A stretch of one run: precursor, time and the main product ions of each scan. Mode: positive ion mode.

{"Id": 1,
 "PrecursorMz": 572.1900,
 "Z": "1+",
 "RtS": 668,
 "mz": [523.109,563.091,374.983,372.976,374.066,522.376,554.432,564.016,506.969],
 "I": [1.000,0.191,0.172,0.120,0.111,0.092,0.069,0.044,0.033]}

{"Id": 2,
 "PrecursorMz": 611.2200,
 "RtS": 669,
 "mz": [593.542,594.516,355.900,592.695,548.251,474.897,596.030,505.864,534.195,565.372,483.186,493.068,323.003,249.277],
 "I": [1.000,0.760,0.461,0.437,0.313,0.252,0.231,0.219,0.214,0.208,0.202,0.189,0.189,0.188]}

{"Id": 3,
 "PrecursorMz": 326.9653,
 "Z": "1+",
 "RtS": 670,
 "mz": [326.965,215.070,137.024,311.941,98.984,249.149],
 "I": [1.000,0.073,0.018,0.013,0.011,0.007]}

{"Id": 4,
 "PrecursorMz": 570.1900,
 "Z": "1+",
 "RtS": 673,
 "mz": [521.047,373.082,371.068,477.367,478.408,339.233,553.327,505.033,372.110,551.350,552.379,338.062],
 "I": [1.000,0.256,0.148,0.148,0.131,0.073,0.065,0.060,0.051,0.042,0.032,0.031]}

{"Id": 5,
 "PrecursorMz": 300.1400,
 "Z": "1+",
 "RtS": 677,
 "mz": [283.169,282.060,240.028,255.926,254.176,236.126,181.921,222.968,215.044,147.003,207.060,194.174,193.066,281.214],
 "I": [1.000,0.548,0.174,0.143,0.130,0.118,0.106,0.099,0.093,0.089,0.088,0.078,0.076,0.075]}

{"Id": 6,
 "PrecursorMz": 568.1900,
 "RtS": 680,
 "mz": [476.322,338.302,430.350,519.110,550.430,371.207,429.384,458.372],
 "I": [1.000,0.401,0.115,0.107,0.073,0.052,0.045,0.036]}

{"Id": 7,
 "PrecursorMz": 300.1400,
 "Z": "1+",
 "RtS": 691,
 "mz": [283.173,282.130,240.014,197.011,185.067,167.994,212.235,183.855,264.136,265.284,147.181,176.095,268.956,273.231],
 "I": [1.000,0.550,0.167,0.165,0.103,0.102,0.101,0.095,0.094,0.071,0.067,0.067,0.065,0.063]}

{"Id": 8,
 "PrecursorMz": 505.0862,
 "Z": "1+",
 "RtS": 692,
 "mz": [400.984,418.994,149.045,385.178,147.066,472.423,344.979,415.037,486.434,109.100],
 "I": [1.000,0.345,0.235,0.078,0.056,0.041,0.040,0.038,0.034,0.031]}

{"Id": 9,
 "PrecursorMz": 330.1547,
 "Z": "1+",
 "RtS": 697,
 "mz": [207.028,268.256,313.095,186.039,312.344,272.186,145.103,269.147,271.125,254.993,311.299,213.031,254.191,270.071],
 "I": [1.000,0.315,0.224,0.209,0.205,0.117,0.089,0.077,0.074,0.074,0.072,0.061,0.055,0.054]}

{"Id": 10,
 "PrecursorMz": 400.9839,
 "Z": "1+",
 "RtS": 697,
 "mz": [400.984,343.131,311.294,383.331,228.956,123.042,297.044,199.073,341.078,269.133,181.084,137.056,197.079,365.315],
 "I": [1.000,0.056,0.042,0.020,0.014,0.013,0.012,0.008,0.008,0.007,0.007,0.007,0.007,0.006]}

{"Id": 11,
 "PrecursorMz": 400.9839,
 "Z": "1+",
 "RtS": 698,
 "mz": [383.338,300.243,343.207,311.320,382.399,341.287,299.230,312.292,365.351,359.366,197.219,179.106,271.098,392.817],
 "I": [1.000,0.414,0.364,0.252,0.241,0.223,0.222,0.141,0.133,0.115,0.113,0.104,0.102,0.097]}

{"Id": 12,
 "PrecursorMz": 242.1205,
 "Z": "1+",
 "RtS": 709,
 "mz": [224.215,225.195,182.176,196.081,183.173,199.848,206.260,183.971,210.134,207.177,168.812,126.973,181.173,118.156],
 "I": [1.000,0.553,0.530,0.470,0.327,0.325,0.295,0.162,0.143,0.135,0.132,0.130,0.112,0.111]}

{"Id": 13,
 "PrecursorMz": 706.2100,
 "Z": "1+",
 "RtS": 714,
 "mz": [671.166,431.094,449.132,433.101,447.046,224.978,373.111,688.740,356.986,448.078,670.539,375.045,372.159,621.418],
 "I": [1.000,0.974,0.691,0.556,0.466,0.422,0.323,0.317,0.308,0.288,0.266,0.226,0.211,0.190]}

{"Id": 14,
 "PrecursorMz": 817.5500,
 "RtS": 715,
 "mz": [576.139,632.159,688.227,219.077,630.948,800.486,575.042],
 "I": [1.000,0.820,0.127,0.097,0.039,0.038,0.033]}

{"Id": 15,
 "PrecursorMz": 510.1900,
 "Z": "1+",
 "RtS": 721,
 "mz": [461.093,237.044,239.053,460.237,238.049],
 "I": [1.000,0.182,0.176,0.092,0.081]}

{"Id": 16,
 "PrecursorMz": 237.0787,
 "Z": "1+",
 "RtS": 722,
 "mz": [219.182,201.212,104.136,105.052,160.050,111.015,179.075,209.081,207.005,171.078,177.005],
 "I": [1.000,0.596,0.533,0.379,0.337,0.269,0.153,0.131,0.130,0.066,0.051]}

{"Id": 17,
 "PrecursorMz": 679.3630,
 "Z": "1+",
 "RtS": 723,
 "mz": [661.373,662.471,621.215,620.392,357.121,225.063,379.351,647.444,636.297,227.085,591.160,568.206,549.563,465.286],
 "I": [1.000,0.534,0.445,0.318,0.277,0.258,0.247,0.204,0.193,0.179,0.175,0.169,0.167,0.166]}

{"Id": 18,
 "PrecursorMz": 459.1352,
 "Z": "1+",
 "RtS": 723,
 "mz": [237.080,163.061,221.085,355.070,281.051,149.045,299.062,285.010,181.071,239.095],
 "I": [1.000,0.194,0.115,0.115,0.055,0.047,0.039,0.038,0.037,0.035]}

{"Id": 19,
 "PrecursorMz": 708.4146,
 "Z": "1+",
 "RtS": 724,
 "mz": [621.266,690.572,623.418,622.376,691.437,184.085,649.818,650.458,681.682,664.614,670.455,596.427,648.379,210.196],
 "I": [1.000,0.375,0.156,0.149,0.142,0.120,0.080,0.079,0.070,0.062,0.061,0.060,0.059,0.051]}

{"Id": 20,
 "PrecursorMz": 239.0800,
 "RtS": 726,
 "mz": [220.979,132.992,181.195,177.025,163.850,179.180,89.084,222.096,197.101,177.847,110.900,136.996,207.238,134.081],
 "I": [1.000,0.302,0.262,0.220,0.196,0.162,0.144,0.143,0.131,0.113,0.100,0.053,0.046,0.039]}

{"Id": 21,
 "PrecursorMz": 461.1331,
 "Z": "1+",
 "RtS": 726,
 "mz": [237.080,239.076,238.080,163.061,357.068,221.084,165.057,223.081,149.045,283.048,181.071,301.060,287.008,164.060],
 "I": [1.000,0.786,0.337,0.250,0.167,0.113,0.086,0.071,0.059,0.054,0.044,0.044,0.041,0.036]}

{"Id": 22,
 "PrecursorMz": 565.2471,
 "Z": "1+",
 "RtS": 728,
 "mz": [104.107,184.073,509.186,223.052,565.248,279.115,271.206,453.123,215.143,105.110,125.000],
 "I": [1.000,0.243,0.093,0.083,0.076,0.075,0.072,0.058,0.050,0.049,0.046]}

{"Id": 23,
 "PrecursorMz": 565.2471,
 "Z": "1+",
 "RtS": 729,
 "mz": [509.079,335.011,271.061,453.008,279.040,547.271,215.016,546.343,241.095,476.917,505.296],
 "I": [1.000,0.228,0.108,0.070,0.061,0.050,0.044,0.036,0.034,0.033,0.032]}

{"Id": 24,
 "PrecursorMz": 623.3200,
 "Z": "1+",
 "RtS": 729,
 "mz": [623.318,434.158,433.155,435.160,147.117,378.095,244.997,377.092,189.164,148.121,295.110,321.028,296.113,510.189],
 "I": [1.000,0.411,0.253,0.108,0.042,0.041,0.041,0.037,0.022,0.022,0.019,0.019,0.019,0.018]}

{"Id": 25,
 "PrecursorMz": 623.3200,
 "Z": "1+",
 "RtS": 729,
 "mz": [567.223,511.140,566.256,434.104,510.156,433.088,336.159,337.139,272.167,335.116,271.143,435.096,273.199,454.165],
 "I": [1.000,0.348,0.313,0.253,0.222,0.148,0.105,0.095,0.088,0.070,0.066,0.055,0.052,0.049]}

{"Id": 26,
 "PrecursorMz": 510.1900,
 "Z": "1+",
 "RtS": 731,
 "mz": [461.140,237.072,239.111,238.153,460.354],
 "I": [1.000,0.178,0.163,0.072,0.067]}

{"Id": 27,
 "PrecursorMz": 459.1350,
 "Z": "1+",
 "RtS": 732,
 "mz": [237.079,163.061,221.084,355.070,149.045,281.051,299.062,285.010,181.071,239.095],
 "I": [1.000,0.182,0.110,0.104,0.051,0.050,0.038,0.038,0.033,0.031]}

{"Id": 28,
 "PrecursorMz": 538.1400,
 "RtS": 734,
 "mz": [104.107,184.073],
 "I": [1.000,0.155]}

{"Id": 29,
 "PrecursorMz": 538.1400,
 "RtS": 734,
 "mz": [521.102,520.362,519.369,477.863,453.159,411.318,503.214,184.079,505.177,502.415,407.291],
 "I": [1.000,0.315,0.153,0.072,0.060,0.041,0.041,0.040,0.035,0.031,0.031]}

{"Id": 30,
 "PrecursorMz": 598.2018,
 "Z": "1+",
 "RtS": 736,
 "mz": [327.093,237.080,281.051,415.037,299.062,253.074,149.045,163.061,341.018,311.098,359.029,221.085,355.070,147.065],
 "I": [1.000,0.866,0.573,0.451,0.401,0.269,0.242,0.213,0.162,0.139,0.124,0.098,0.088,0.072]}

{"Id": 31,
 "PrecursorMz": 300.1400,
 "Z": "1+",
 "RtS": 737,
 "mz": [244.273,282.347,283.301,300.144,242.202,255.260,110.943,265.073,151.021,268.250,272.274,168.156,239.984,123.003],
 "I": [1.000,0.745,0.719,0.435,0.339,0.297,0.259,0.258,0.253,0.228,0.211,0.184,0.155,0.136]}

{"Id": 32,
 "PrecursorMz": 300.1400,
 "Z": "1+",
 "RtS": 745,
 "mz": [282.180,283.052,265.204,244.132,226.176,200.003,122.930,212.973,244.963,158.089,218.195,257.066,239.908,258.294],
 "I": [1.000,0.823,0.473,0.456,0.189,0.165,0.162,0.162,0.130,0.123,0.121,0.113,0.107,0.107]}

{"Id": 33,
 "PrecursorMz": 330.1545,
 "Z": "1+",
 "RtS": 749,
 "mz": [206.969,185.961,313.098,268.206,312.199,272.140,269.194,189.234,255.082,311.301,295.165,244.774,169.031,145.049],
 "I": [1.000,0.317,0.219,0.204,0.193,0.140,0.129,0.064,0.062,0.050,0.047,0.047,0.046,0.045]}

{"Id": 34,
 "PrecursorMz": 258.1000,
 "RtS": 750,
 "mz": [241.085,240.153,200.019,199.143,213.169,186.075,152.919,201.183,165.009,166.124,216.947,164.175,144.828,231.138],
 "I": [1.000,0.795,0.181,0.159,0.138,0.118,0.074,0.051,0.048,0.046,0.045,0.045,0.040,0.037]}

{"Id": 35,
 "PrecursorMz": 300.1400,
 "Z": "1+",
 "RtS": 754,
 "mz": [283.261,240.110,282.313,178.012,265.310,256.013,269.199,155.052,114.071,224.999,255.293,168.045,254.162,240.993],
 "I": [1.000,0.453,0.436,0.363,0.363,0.310,0.241,0.220,0.204,0.193,0.186,0.178,0.174,0.127]}

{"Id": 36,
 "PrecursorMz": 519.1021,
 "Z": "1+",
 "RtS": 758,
 "mz": [415.037,163.061,344.977,297.046,326.966,149.045,431.032,281.051,519.102,299.062,181.071,237.079,341.018,359.029],
 "I": [1.000,0.789,0.476,0.358,0.344,0.294,0.271,0.263,0.211,0.182,0.158,0.103,0.074,0.055]}

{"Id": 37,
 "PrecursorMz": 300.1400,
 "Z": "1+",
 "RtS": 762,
 "mz": [282.290,283.159,240.210,164.068,177.177,160.010,127.010,164.974,226.938,125.059,270.118,162.189,281.302,112.107],
 "I": [1.000,0.707,0.261,0.166,0.140,0.139,0.131,0.114,0.075,0.068,0.057,0.057,0.057,0.045]}

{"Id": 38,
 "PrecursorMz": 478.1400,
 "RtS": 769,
 "mz": [460.891,459.431,349.077,429.042,405.217,347.298,297.238,241.211,419.349,403.231,418.379,420.312,446.241],
 "I": [1.000,0.182,0.173,0.167,0.081,0.063,0.060,0.060,0.045,0.040,0.040,0.036,0.034]}

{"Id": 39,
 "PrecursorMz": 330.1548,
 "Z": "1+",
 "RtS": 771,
 "mz": [207.118,186.092,313.237,312.316,268.288,258.152,272.124,256.278,294.885,267.210,271.111,196.912,245.210,206.049],
 "I": [1.000,0.443,0.348,0.298,0.221,0.131,0.091,0.078,0.062,0.057,0.051,0.047,0.044,0.041]}

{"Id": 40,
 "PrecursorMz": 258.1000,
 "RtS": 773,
 "mz": [241.174,240.195,198.152,182.010,204.121,60.092,200.200,213.186,130.092,199.016,190.179,220.048,150.167,106.033],
 "I": [1.000,0.842,0.277,0.144,0.123,0.109,0.096,0.094,0.090,0.082,0.080,0.077,0.067,0.065]}

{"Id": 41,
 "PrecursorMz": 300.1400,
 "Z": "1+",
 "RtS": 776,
 "mz": [283.230,282.220,300.137,254.110,154.198,258.113,242.232,240.246,268.220,272.295,123.076,109.964,284.161,154.996],
 "I": [1.000,0.601,0.216,0.212,0.183,0.160,0.155,0.153,0.124,0.117,0.077,0.067,0.062,0.060]}

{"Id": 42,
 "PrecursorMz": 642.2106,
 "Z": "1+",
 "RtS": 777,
 "mz": [355.070,237.080,285.011,281.050,341.020,359.028,223.062,299.061,266.999,429.090,149.047,530.503,590.564,412.674],
 "I": [1.000,0.523,0.225,0.198,0.165,0.163,0.146,0.133,0.119,0.067,0.063,0.054,0.043,0.043]}

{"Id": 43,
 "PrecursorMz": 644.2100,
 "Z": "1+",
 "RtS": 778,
 "mz": [594.967,372.995,357.009,371.081,355.003,609.053,447.078,356.095,371.999,579.011,445.036,223.012,446.261,431.055],
 "I": [1.000,0.417,0.265,0.210,0.193,0.182,0.170,0.141,0.118,0.096,0.076,0.056,0.053,0.050]}

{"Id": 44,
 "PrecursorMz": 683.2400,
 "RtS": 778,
 "mz": [665.631,623.465,624.855,598.316,673.953,622.375,664.624,647.324,357.317,563.260,343.205,557.332,493.345,599.181],
 "I": [1.000,0.672,0.443,0.396,0.311,0.256,0.237,0.229,0.197,0.190,0.176,0.176,0.172,0.171]}

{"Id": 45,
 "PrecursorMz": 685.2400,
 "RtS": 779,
 "mz": [668.360,667.495,627.209,570.436,626.357,430.104,625.351,670.411,652.535,415.279,601.069,511.375,522.679,429.048],
 "I": [1.000,0.609,0.212,0.203,0.158,0.131,0.113,0.112,0.108,0.094,0.091,0.088,0.087,0.075]}

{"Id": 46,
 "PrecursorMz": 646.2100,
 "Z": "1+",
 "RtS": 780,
 "mz": [597.040,357.168,611.081,373.173,375.156,359.075,358.136,374.083,447.096,449.208,225.199,581.126,629.558,356.190],
 "I": [1.000,0.223,0.223,0.221,0.191,0.189,0.148,0.139,0.105,0.105,0.081,0.077,0.075,0.064]}

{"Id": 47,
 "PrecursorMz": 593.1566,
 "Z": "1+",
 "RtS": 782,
 "mz": [355.034,575.445,584.719,371.051,577.061,574.399,533.412,391.389,535.391,163.053,561.347,281.102,532.340,507.934],
 "I": [1.000,0.318,0.222,0.179,0.111,0.105,0.091,0.058,0.048,0.043,0.039,0.038,0.038,0.035]}

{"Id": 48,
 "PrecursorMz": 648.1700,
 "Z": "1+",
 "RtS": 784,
 "mz": [599.097,630.552,359.099,576.943,631.428,601.736,361.094,613.077,375.115,629.484,449.118,358.431,208.991,596.974],
 "I": [1.000,0.426,0.390,0.361,0.353,0.348,0.346,0.341,0.242,0.235,0.233,0.203,0.200,0.190]}

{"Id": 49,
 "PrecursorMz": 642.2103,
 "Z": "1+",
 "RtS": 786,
 "mz": [355.070,237.079,281.051,341.017,285.009,223.063,299.060,359.028,221.084,256.055,266.999,171.993,99.910,540.602],
 "I": [1.000,0.643,0.225,0.220,0.185,0.154,0.141,0.117,0.095,0.077,0.077,0.063,0.062,0.062]}

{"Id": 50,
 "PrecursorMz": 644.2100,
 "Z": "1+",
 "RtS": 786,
 "mz": [595.007,373.047,357.077,446.978,371.155,355.072,609.114,372.128,593.789,223.250,579.057,355.979,446.118,445.146],
 "I": [1.000,0.396,0.293,0.284,0.250,0.224,0.208,0.148,0.144,0.144,0.116,0.101,0.078,0.069]}

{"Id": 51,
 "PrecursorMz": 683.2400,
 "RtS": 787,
 "mz": [623.491,665.374,598.151,624.926,606.810,666.362,369.158,620.537,625.685,383.660,609.075,504.523,174.990,566.518],
 "I": [1.000,0.867,0.435,0.355,0.351,0.348,0.238,0.229,0.223,0.216,0.215,0.198,0.185,0.179]}

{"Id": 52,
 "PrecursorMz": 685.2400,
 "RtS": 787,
 "mz": [668.377,667.435,299.066,600.079,625.277,601.125,555.282,563.801,656.331,670.285,597.611,361.443,430.170,271.230],
 "I": [1.000,0.536,0.378,0.321,0.226,0.215,0.202,0.152,0.144,0.136,0.125,0.117,0.117,0.115]}

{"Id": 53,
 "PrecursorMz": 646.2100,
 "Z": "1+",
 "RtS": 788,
 "mz": [597.125,375.120,357.069,373.161,358.227,359.203,611.318,356.114,372.165,449.162,447.167,225.197,374.125,629.491],
 "I": [1.000,0.404,0.333,0.326,0.274,0.258,0.237,0.136,0.130,0.123,0.121,0.113,0.106,0.091]}

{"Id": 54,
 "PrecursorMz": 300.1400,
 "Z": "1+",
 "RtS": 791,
 "mz": [283.077,282.182,168.078,240.076,228.031,123.015,242.127,136.101,256.803,97.048,209.058,258.220,254.275,286.335],
 "I": [1.000,0.869,0.322,0.231,0.154,0.149,0.124,0.108,0.102,0.101,0.100,0.091,0.088,0.087]}

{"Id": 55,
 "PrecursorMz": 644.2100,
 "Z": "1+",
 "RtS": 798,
 "mz": [627.457,594.954,626.544,558.947,357.148,373.049,459.313,625.535,355.088,584.380,447.088,586.259,608.777,580.903],
 "I": [1.000,0.976,0.539,0.379,0.352,0.348,0.264,0.250,0.239,0.188,0.171,0.166,0.165,0.160]}

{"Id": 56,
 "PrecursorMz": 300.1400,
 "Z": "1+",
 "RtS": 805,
 "mz": [283.176,282.311,125.103,265.185,174.120,266.262,168.148,198.166,185.168,197.186,107.890,91.930,102.103,272.294],
 "I": [1.000,0.754,0.327,0.274,0.250,0.249,0.232,0.194,0.192,0.191,0.159,0.150,0.127,0.123]}

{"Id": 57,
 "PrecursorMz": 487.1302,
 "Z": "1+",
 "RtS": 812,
 "mz": [431.212,469.322,415.101,429.213,375.212,468.317,401.849,478.472,371.227,399.341,441.429,350.818,329.237,443.308],
 "I": [1.000,0.612,0.217,0.211,0.179,0.174,0.154,0.148,0.144,0.137,0.124,0.094,0.087,0.068]}

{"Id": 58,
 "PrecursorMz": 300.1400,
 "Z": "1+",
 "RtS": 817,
 "mz": [282.146,283.211,265.205,242.045,197.120,254.247,204.184,280.276,240.815,112.028,208.207,142.076,239.993,89.936],
 "I": [1.000,0.927,0.316,0.299,0.282,0.247,0.201,0.183,0.153,0.113,0.111,0.109,0.108,0.095]}

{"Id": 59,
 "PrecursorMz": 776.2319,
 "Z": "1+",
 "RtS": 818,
 "mz": [355.070,184.073,341.018,281.052,285.010,223.063,359.029,299.062,267.000,149.045,429.088,225.042,415.039,545.496],
 "I": [1.000,0.894,0.360,0.298,0.283,0.248,0.220,0.219,0.141,0.135,0.079,0.067,0.041,0.040]}

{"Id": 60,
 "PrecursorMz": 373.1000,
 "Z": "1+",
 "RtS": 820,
 "mz": [357.068,287.007,268.996,285.010,286.011,267.000,283.049,186.059,267.998,301.058,271.702,106.113],
 "I": [1.000,0.882,0.411,0.200,0.122,0.117,0.097,0.047,0.046,0.042,0.037,0.035]}

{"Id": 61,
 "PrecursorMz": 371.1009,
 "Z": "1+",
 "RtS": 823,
 "mz": [285.010,355.071,266.999,281.052,299.062,149.045,268.979,339.036],
 "I": [1.000,0.558,0.528,0.108,0.100,0.066,0.043,0.033]}

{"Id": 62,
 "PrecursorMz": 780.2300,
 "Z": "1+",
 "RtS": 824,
 "mz": [745.159,507.126,744.534,505.111,373.054,431.159,506.052,283.057,433.094,357.192,372.173,432.092,448.160,447.098],
 "I": [1.000,0.383,0.269,0.258,0.234,0.194,0.168,0.161,0.160,0.149,0.138,0.138,0.121,0.121]}

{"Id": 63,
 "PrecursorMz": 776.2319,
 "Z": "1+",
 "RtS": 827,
 "mz": [355.070,341.018,281.052,359.029,285.010,299.063,223.064,149.045,184.074,429.088,266.999,225.043,371.105,415.040],
 "I": [1.000,0.403,0.369,0.282,0.261,0.227,0.211,0.137,0.136,0.133,0.132,0.111,0.088,0.046]}

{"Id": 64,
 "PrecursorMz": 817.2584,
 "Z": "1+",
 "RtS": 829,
 "mz": [283.000,535.521,557.514,575.554,799.531,547.299,496.403,800.685],
 "I": [1.000,0.396,0.280,0.094,0.079,0.066,0.055,0.037]}

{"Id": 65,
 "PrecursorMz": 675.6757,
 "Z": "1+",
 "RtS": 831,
 "mz": [184.073,185.077,186.078],
 "I": [1.000,0.281,0.127]}

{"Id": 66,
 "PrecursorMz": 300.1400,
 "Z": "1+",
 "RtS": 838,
 "mz": [283.275,282.207,254.194,258.052,212.156,242.275,112.099,151.080,175.100,169.106,215.177,206.005,236.173,149.017],
 "I": [1.000,0.477,0.273,0.226,0.215,0.106,0.106,0.099,0.092,0.091,0.081,0.072,0.065,0.064]}

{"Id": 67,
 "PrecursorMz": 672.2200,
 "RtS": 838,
 "mz": [237.080,355.070,327.093,163.061,311.098,281.051,221.085,299.062,415.037,149.045,400.985,181.071,401.113,489.055],
 "I": [1.000,0.850,0.275,0.265,0.245,0.193,0.182,0.158,0.139,0.078,0.064,0.060,0.059,0.058]}

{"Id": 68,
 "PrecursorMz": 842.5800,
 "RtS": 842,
 "mz": [695.501,783.716,757.627,824.549,728.645,782.678,784.437,522.306,782.008,706.461,722.471,739.523,363.210,682.585],
 "I": [1.000,0.290,0.288,0.257,0.179,0.147,0.141,0.128,0.116,0.115,0.104,0.102,0.100,0.100]}

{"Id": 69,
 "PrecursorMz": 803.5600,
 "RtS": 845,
 "mz": [219.063,220.059,786.387,221.047,785.608,203.020,730.403,204.026,784.602,729.506],
 "I": [1.000,0.728,0.258,0.157,0.091,0.081,0.073,0.046,0.040,0.031]}

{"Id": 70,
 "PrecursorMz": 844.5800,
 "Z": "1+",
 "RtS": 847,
 "mz": [264.241,502.543,520.593,785.496,788.470,682.651,504.523,587.418,825.863,781.478,695.741,573.308,826.737,659.159],
 "I": [1.000,0.927,0.824,0.794,0.472,0.449,0.296,0.238,0.216,0.154,0.142,0.122,0.112,0.108]}

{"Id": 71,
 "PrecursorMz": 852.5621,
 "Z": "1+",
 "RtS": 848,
 "mz": [767.017,834.449,835.552,789.409,793.571,808.927,806.756,820.698,722.469,784.112,767.679,547.286,794.730,765.566],
 "I": [1.000,1.000,0.543,0.476,0.400,0.371,0.351,0.346,0.329,0.312,0.294,0.290,0.279,0.274]}

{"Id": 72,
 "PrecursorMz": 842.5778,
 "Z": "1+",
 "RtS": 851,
 "mz": [757.628,824.434,806.407,522.388,765.292,784.597,361.216,624.430,672.356,793.105,779.106,742.354,451.453,804.455],
 "I": [1.000,0.921,0.625,0.340,0.215,0.199,0.193,0.167,0.167,0.158,0.146,0.143,0.142,0.140]}

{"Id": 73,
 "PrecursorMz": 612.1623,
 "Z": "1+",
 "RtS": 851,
 "mz": [355.070,223.064,281.051,299.062,225.043,285.011,297.083,207.031,266.999,149.045],
 "I": [1.000,0.771,0.698,0.484,0.206,0.091,0.073,0.058,0.048,0.035]}

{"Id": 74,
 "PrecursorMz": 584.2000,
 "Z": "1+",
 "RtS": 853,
 "mz": [535.030,237.062,239.050,238.066,373.090],
 "I": [1.000,0.198,0.142,0.078,0.051]}

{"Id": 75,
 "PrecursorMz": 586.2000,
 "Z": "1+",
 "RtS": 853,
 "mz": [239.076,237.080,238.080,240.077,241.072,313.096,315.095],
 "I": [1.000,0.657,0.402,0.224,0.144,0.083,0.040]}

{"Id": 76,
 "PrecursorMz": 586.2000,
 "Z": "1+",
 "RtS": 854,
 "mz": [536.985,238.997,237.015,238.029,240.012,240.990,535.273],
 "I": [1.000,0.166,0.112,0.076,0.052,0.039,0.033]}

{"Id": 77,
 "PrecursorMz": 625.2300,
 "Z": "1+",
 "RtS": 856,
 "mz": [387.301,607.560,569.274,617.034,606.473,608.316,481.055,173.094,590.290,397.465,598.341,537.524,567.427,547.380],
 "I": [1.000,0.872,0.469,0.467,0.453,0.451,0.433,0.270,0.267,0.232,0.219,0.186,0.186,0.179]}

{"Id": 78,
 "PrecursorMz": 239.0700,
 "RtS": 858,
 "mz": [133.032,221.217,113.018,181.208,180.110,109.114,195.067,197.145,73.990,202.996,104.113,207.006],
 "I": [1.000,0.340,0.282,0.262,0.258,0.249,0.238,0.214,0.208,0.206,0.101,0.036]}

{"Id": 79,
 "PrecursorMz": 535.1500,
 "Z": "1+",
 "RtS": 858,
 "mz": [237.079,239.076,313.096,311.098,238.080,163.060,312.099,225.043,221.084,227.040,207.033,343.017,241.039,223.082],
 "I": [1.000,0.516,0.376,0.318,0.309,0.176,0.146,0.144,0.095,0.077,0.066,0.058,0.053,0.049]}

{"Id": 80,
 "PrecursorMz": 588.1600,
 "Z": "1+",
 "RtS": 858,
 "mz": [539.088,239.049,538.361,241.046,240.028,238.034,537.129,237.032,315.072,375.059],
 "I": [1.000,0.175,0.158,0.154,0.089,0.057,0.049,0.045,0.035,0.032]}

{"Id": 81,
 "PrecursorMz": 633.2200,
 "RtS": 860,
 "mz": [615.465,474.992,614.716,573.325,559.358,563.076,306.853,575.408,369.264,548.213,616.606,415.245,601.756,411.070],
 "I": [1.000,0.815,0.688,0.602,0.501,0.411,0.317,0.315,0.273,0.251,0.241,0.236,0.225,0.213]}

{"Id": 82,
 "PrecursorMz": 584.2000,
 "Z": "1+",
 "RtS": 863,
 "mz": [535.104,237.046,239.136,238.037,534.268,373.053,313.154],
 "I": [1.000,0.227,0.143,0.101,0.089,0.049,0.031]}

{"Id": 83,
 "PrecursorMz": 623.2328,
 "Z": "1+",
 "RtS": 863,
 "mz": [313.301,567.322,605.024,511.238,408.361,185.117,563.407,227.115,209.002,355.095,337.370,398.883,410.092,173.164],
 "I": [1.000,0.647,0.378,0.368,0.251,0.241,0.235,0.210,0.189,0.183,0.177,0.166,0.132,0.130]}

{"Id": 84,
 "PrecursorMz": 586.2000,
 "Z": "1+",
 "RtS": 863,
 "mz": [239.076,237.080,238.080,240.077,241.072,313.096],
 "I": [1.000,0.683,0.376,0.201,0.172,0.069]}

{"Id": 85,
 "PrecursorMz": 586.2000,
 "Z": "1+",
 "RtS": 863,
 "mz": [537.113,239.019,536.115,236.979,237.996,241.041,239.999,373.050],
 "I": [1.000,0.186,0.110,0.106,0.081,0.058,0.053,0.035]}

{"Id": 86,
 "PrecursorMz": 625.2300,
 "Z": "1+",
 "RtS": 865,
 "mz": [314.280,563.294,607.559,313.251,616.386,606.332,567.134,455.384,589.032,590.217,566.187,255.180,562.654,160.066],
 "I": [1.000,0.762,0.745,0.729,0.507,0.500,0.497,0.383,0.380,0.329,0.322,0.312,0.308,0.299]}

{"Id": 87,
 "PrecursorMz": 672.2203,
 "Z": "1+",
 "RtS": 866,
 "mz": [237.080,327.093,355.070,163.061,253.074,281.052,488.444,299.062,221.085,311.098,612.437,489.448,341.019,429.089],
 "I": [1.000,0.673,0.566,0.237,0.177,0.174,0.145,0.124,0.121,0.119,0.112,0.099,0.082,0.080]}

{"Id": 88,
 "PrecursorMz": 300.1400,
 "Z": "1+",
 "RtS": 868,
 "mz": [283.329,242.129,265.237,194.108,231.810,254.272,227.111,148.160,190.185,167.998,243.143,206.069,235.856,241.037],
 "I": [1.000,0.286,0.220,0.205,0.190,0.189,0.150,0.142,0.129,0.128,0.119,0.098,0.081,0.078]}

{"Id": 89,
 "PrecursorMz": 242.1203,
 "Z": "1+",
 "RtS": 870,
 "mz": [224.122,182.002,196.144,200.032,183.010,225.248,214.176,223.223,205.254,97.045,215.248,172.071,93.098,145.016],
 "I": [1.000,0.892,0.247,0.238,0.208,0.207,0.164,0.156,0.109,0.081,0.080,0.071,0.069,0.068]}

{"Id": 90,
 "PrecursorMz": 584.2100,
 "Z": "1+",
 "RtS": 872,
 "mz": [237.080,239.076,238.080,313.096,311.099],
 "I": [1.000,0.540,0.291,0.057,0.051]}

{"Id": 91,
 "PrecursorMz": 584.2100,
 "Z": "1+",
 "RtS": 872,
 "mz": [535.044,237.066,239.056,238.103,373.091,313.101,311.260],
 "I": [1.000,0.200,0.116,0.097,0.041,0.033,0.032]}

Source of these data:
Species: Homo sapiens
Acquired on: LTQ Velos ETD
Study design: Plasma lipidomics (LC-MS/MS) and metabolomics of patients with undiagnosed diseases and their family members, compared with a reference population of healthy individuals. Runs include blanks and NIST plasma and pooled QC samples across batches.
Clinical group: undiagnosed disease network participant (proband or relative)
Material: blood plasma
Method: LC-MS/MS lipidomics, positive mode
Title: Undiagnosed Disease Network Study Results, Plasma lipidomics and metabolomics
